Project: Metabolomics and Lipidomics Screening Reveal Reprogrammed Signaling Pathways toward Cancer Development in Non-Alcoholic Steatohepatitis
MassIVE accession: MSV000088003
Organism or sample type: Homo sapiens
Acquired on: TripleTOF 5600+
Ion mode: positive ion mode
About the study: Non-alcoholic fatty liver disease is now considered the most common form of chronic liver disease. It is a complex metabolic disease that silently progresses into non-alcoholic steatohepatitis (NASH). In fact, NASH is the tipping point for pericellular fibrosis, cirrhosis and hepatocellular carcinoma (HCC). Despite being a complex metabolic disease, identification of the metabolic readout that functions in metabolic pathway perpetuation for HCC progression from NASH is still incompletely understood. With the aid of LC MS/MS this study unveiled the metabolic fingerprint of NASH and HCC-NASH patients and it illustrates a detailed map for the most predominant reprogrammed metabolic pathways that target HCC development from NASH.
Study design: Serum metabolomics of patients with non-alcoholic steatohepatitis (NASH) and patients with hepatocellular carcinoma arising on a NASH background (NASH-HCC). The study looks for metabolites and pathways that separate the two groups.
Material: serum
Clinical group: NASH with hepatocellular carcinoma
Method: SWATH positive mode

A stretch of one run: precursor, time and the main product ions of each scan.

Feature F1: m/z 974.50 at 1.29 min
972.557 39
970.549 42
968.549 39
966.558 62
964.555 59
961.529 30
960.524 44
958.524 50
956.538 51
955.529 30
954.540 47
952.524 41
226.951 100
216.923 77

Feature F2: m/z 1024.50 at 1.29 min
1022.514 53
1020.493 51
1018.498 45
1016.501 52
1014.507 64
1012.521 56
1010.465 49
1009.552 33
1008.500 54
1006.496 60
1004.482 69
1002.492 50
226.953 100
216.924 68

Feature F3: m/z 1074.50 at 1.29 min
1072.455 71
1070.473 76
1068.512 48
1066.468 78
1065.461 41
1064.471 67
1063.469 48
1062.468 79
1061.503 43
1060.485 45
1058.489 70
1052.512 51
226.952 100
216.922 68

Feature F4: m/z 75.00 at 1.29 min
72.075 11
71.029 5
68.048 9
67.024 7
64.016 24
62.023 9
59.998 7
59.047 100
58.996 13
58.865 9
55.054 10
53.037 11
53.017 5
53.002 12

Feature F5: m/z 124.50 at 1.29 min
121.031 3
110.011 3
90.977 31
85.079 2
84.081 12
84.048 5
82.945 38
80.948 100
70.066 10
68.983 3
64.016 19
59.049 5
56.048 2
55.055 3

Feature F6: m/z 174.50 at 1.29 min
171.098 8
170.092 4
157.079 6
156.075 4
138.907 7
130.086 4
110.070 13
96.919 7
90.976 50
84.079 7
83.059 5
82.943 43
80.947 100
70.064 6

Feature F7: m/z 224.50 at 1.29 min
205.156 4
203.050 13
202.069 6
191.076 4
191.039 6
177.060 4
164.919 8
158.963 25
148.932 4
98.918 6
96.920 14
90.975 62
82.943 45
80.946 100

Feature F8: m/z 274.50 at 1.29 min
226.952 14
221.018 25
218.920 11
216.923 27
208.890 12
206.893 15
164.922 8
158.963 13
149.023 8
104.106 7
96.920 9
90.975 22
82.943 30
80.946 100

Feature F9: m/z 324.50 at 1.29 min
301.144 28
280.095 72
221.019 36
218.921 41
216.923 84
208.892 27
206.895 40
198.864 18
196.866 18
191.042 26
96.922 16
90.977 27
82.945 37
80.948 100

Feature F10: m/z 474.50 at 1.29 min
467.103 16
266.849 16
264.853 16
256.820 24
254.823 17
232.898 16
226.952 46
218.920 43
216.922 100
208.891 24
206.894 35
158.963 25
90.975 15
80.946 23

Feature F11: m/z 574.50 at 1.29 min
392.797 22
382.769 19
266.850 22
264.853 18
258.818 16
256.821 22
254.825 21
232.898 17
226.953 51
218.920 34
216.924 100
208.892 23
206.894 32
158.964 19

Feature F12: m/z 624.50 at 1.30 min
508.715 16
392.792 22
390.797 17
382.766 21
266.850 20
264.852 19
256.820 27
254.823 21
232.895 20
226.951 66
218.919 32
216.922 100
206.894 23
158.962 20
